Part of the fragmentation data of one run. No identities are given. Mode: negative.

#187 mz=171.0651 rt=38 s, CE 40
78.958 439
82.992 21
92.994 91
97.930 28
102.999 28
104.995 113
120.989 27
127.075 999
130.994 24
142.991 56
171.066 155

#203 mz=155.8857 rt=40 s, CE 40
58.028 14
61.012 6
84.044 13
96.889 5
99.988 7
113.925 8
127.982 7
139.891 89
155.886 999

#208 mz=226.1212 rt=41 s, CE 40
85.003 49
107.988 30
118.041 29
182.118 121
183.121 999

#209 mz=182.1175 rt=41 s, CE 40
57.974 182
90.932 209
97.930 293
99.924 276
134.006 619
150.001 999
171.835 213

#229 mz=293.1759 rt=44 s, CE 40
71.012 72
177.091 55
192.115 70
205.123 76
218.095 22
220.147 512
221.155 999
236.106 747
293.176 63

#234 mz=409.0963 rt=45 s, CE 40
68.882 54
99.924 999
115.919 990
116.927 310
155.951 35
156.959 70
170.939 27
188.949 47
220.148 21
221.154 30
229.160 107
231.175 963
257.154 175
306.078 21
315.105 84
347.097 67
358.091 26
359.097 367
363.150 24
374.084 49
377.108 438
391.086 34
409.098 405

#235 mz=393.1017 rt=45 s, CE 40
99.924 999
115.919 127
116.927 279
171.946 222
320.072 44
393.103 443

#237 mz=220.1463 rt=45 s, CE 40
61.987 7
99.924 9
127.888 14
143.898 93
144.897 30
147.044 7
148.052 114
158.885 54
159.893 120
160.892 40
173.881 14
177.127 10
187.888 32
188.887 10
204.115 12
205.123 311
215.845 13
220.147 999

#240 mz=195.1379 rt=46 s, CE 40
61.987 35
109.064 40
111.080 40
118.923 9
125.096 9
130.991 37
148.859 11
151.112 8
154.992 8
162.893 28
167.143 68
174.999 9
179.107 56
195.138 999

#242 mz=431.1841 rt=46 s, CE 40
78.958 858
205.158 999
214.187 813
288.980 761

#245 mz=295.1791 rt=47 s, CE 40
71.012 93
99.925 71
118.923 155
206.987 77
207.129 80
220.147 150
221.153 432
222.154 656
223.160 999
234.982 62
236.108 54
237.109 406
238.111 942
268.712 53
274.993 72

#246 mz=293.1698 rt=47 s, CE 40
71.012 74
177.091 58
192.115 75
205.123 90
220.147 529
221.154 999
235.134 22
236.106 714

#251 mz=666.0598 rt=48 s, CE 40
100.039 58
109.994 65
184.040 150
361.989 72
666.062 999

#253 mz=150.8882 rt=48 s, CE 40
115.919 39
118.898 999
150.888 151

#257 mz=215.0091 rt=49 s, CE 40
99.924 7
115.919 6
116.994 6
128.995 8
144.008 132
147.891 6
166.991 11
171.007 5
171.019 32
172.003 14
177.878 6
179.882 12
182.859 250
194.988 5
195.005 6
197.856 19
215.010 999

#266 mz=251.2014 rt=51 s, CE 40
116.994 120
182.986 86
190.993 46
210.982 102
210.999 63
230.988 107
231.008 61
251.202 999

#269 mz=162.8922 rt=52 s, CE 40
68.994 6
91.017 6
92.994 39
116.919 27
116.927 13
118.923 27
118.991 10
142.924 17
142.992 24
145.890 50
162.892 999

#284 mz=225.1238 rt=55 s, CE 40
61.987 36
62.036 16
70.001 23
85.002 21
92.994 44
99.924 19
108.990 15
111.005 24
140.995 16
147.891 26
148.899 237
156.990 23
163.887 209
164.895 375
176.996 26
179.880 14
182.118 354
192.890 81
204.990 77
205.007 17
225.124 999

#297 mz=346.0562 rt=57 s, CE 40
78.957 999
87.985 23
96.968 245
133.138 25
134.046 167
170.222 22
209.045 21
296.143 30
346.056 317

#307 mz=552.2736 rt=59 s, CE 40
59.012 117
64.036 49
78.957 563
132.169 43
140.011 228
196.037 83
197.762 39
224.071 44
229.197 108
242.044 152
283.243 477
327.233 999

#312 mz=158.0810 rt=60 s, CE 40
58.028 165
98.060 35
99.925 38
100.933 21
102.987 53
114.091 54
115.919 999
116.070 198
116.927 36
130.982 58
140.070 54
141.889 49
158.081 93

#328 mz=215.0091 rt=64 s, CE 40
95.099 7
114.933 7
116.927 12
116.995 18
128.995 14
141.133 6
144.008 153
166.991 17
171.019 28
172.003 15
179.881 13
182.859 198
194.987 19
197.855 22
215.010 999

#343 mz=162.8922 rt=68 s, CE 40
91.018 8
92.994 53
116.919 25
116.927 10
118.923 18
118.991 18
142.924 13
142.991 40
145.889 50
148.906 5
151.111 5
162.892 999

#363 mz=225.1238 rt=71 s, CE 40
58.039 41
61.987 45
70.005 80
73.997 41
92.994 68
128.995 47
142.992 58
148.899 710
156.990 59
163.887 347
164.895 914
164.996 52
176.996 69
182.118 364
184.985 64
185.001 58
192.890 149
203.219 43
204.990 248
225.124 999

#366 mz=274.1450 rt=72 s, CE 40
52.065 7
115.919 13
121.028 9
151.026 65
164.034 17
178.971 7
183.017 14
203.058 10
244.145 8
261.207 7
274.145 999

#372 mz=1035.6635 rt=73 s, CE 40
78.958 124
224.069 55
255.233 794
480.309 999
540.331 55

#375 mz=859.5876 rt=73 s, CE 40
99.924 20
115.919 999
158.974 263

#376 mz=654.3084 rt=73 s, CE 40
99.924 25
100.932 22
102.987 29
115.919 999
116.927 26
130.982 54
158.975 376

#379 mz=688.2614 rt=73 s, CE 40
78.958 108
89.924 90
90.932 999
146.922 139
192.047 49
192.928 165

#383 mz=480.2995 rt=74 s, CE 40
78.957 170
168.042 26
224.069 81
255.233 999

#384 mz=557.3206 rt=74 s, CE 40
61.987 999
73.527 21
95.952 20
134.074 23
178.522 22

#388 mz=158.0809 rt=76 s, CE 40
58.028 166
98.060 27
99.924 34
102.987 24
114.091 60
115.919 999
116.070 198
116.927 44
130.982 20
140.070 51
141.889 41
158.081 89

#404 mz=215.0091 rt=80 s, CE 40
114.933 8
116.927 13
116.994 10
128.995 9
144.008 149
166.991 20
171.019 24
172.003 16
177.881 8
182.859 174
194.987 17
195.005 8
197.856 25
215.010 999

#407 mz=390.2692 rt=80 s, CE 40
79.956 283
80.964 76
106.979 107
124.006 57
204.803 13
283.944 14
293.112 13
327.407 13
390.270 999

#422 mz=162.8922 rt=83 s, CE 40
68.994 6
92.994 54
116.920 36
116.927 9
118.923 21
118.991 11
135.044 7
142.923 12
142.991 24
145.889 55
162.893 999

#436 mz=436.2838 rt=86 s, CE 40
78.958 999
122.000 43
140.011 264
152.995 29
196.038 262
237.223 27
239.238 235
436.284 945

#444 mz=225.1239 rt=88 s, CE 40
56.898 46
61.987 192
68.994 48
92.994 81
99.924 62
128.995 53
136.833 45
148.900 601
156.989 61
161.884 44
163.887 444
164.895 999
176.995 61
182.118 269
192.890 203
204.989 187
225.124 682

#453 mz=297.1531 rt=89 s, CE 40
68.994 16
112.984 22
140.995 17
152.041 15
183.011 492
184.018 23
197.027 51
206.785 16
216.010 24
228.989 23
256.983 39
297.153 999

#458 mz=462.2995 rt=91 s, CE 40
78.957 999
122.000 22
140.010 208
196.038 240
265.253 99
401.249 21
462.299 696

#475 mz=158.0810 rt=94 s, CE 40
58.028 200
98.060 40
99.924 32
100.932 31
112.075 21
114.091 66
115.919 999
116.070 275
116.927 39
140.071 54
141.889 52
142.890 26
158.081 102

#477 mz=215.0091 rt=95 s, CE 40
116.927 20
116.994 15
128.995 14
144.008 133
166.992 12
171.020 18
172.004 13
175.001 11
182.859 230
194.987 16
197.856 22
215.010 999

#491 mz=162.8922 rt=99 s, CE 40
68.994 7
71.027 5
92.994 51
101.922 8
114.999 7
116.919 36
116.926 5
118.923 16
118.991 15
119.049 10
142.924 9
142.992 32
145.889 56
162.893 999

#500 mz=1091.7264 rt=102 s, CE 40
78.957 117
168.042 28
224.069 85
283.264 860
508.340 999
568.362 58

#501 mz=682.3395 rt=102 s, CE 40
100.932 20
115.919 999
116.927 26
130.982 24
158.975 301

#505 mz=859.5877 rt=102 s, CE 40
100.932 22
115.919 999
116.927 38
158.974 190

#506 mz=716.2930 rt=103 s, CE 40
56.009 50
78.957 140
89.924 152
90.932 999
146.922 259
192.928 207

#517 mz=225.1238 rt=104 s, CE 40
58.017 50
61.987 96
92.994 150
111.005 91
128.995 132
147.891 71
148.900 721
156.943 59
156.990 56
163.887 508
164.895 999
176.996 59
179.883 61
182.118 191
192.889 262
204.990 253
205.008 74
225.125 596

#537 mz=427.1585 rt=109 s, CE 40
78.966 35
99.924 950
100.932 38
114.948 48
115.919 999
116.927 439
131.915 41
200.171 38
232.237 47
427.160 193

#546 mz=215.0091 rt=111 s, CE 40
116.927 26
126.956 10
128.995 17
140.996 9
144.008 126
157.994 9
166.991 32
171.019 24
182.859 262
194.987 32
195.005 16
197.856 43
215.010 999

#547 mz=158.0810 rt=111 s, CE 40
58.028 239
98.060 48
99.924 31
114.091 78
115.919 999
116.070 258
116.927 38
140.071 56
141.889 55
142.890 30
158.081 131

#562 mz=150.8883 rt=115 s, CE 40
115.919 34
118.898 999
150.888 158

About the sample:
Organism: Mus musculus
MS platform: Thermo Q Exactive Plus Orbitrap
Method: negative ion mode, reversed phase C18
Material: heart
Treatment: transverse aortic constriction
Genotype: Fgf21 floxed control (wild type)
Time: 8 weeks post-surgery
Data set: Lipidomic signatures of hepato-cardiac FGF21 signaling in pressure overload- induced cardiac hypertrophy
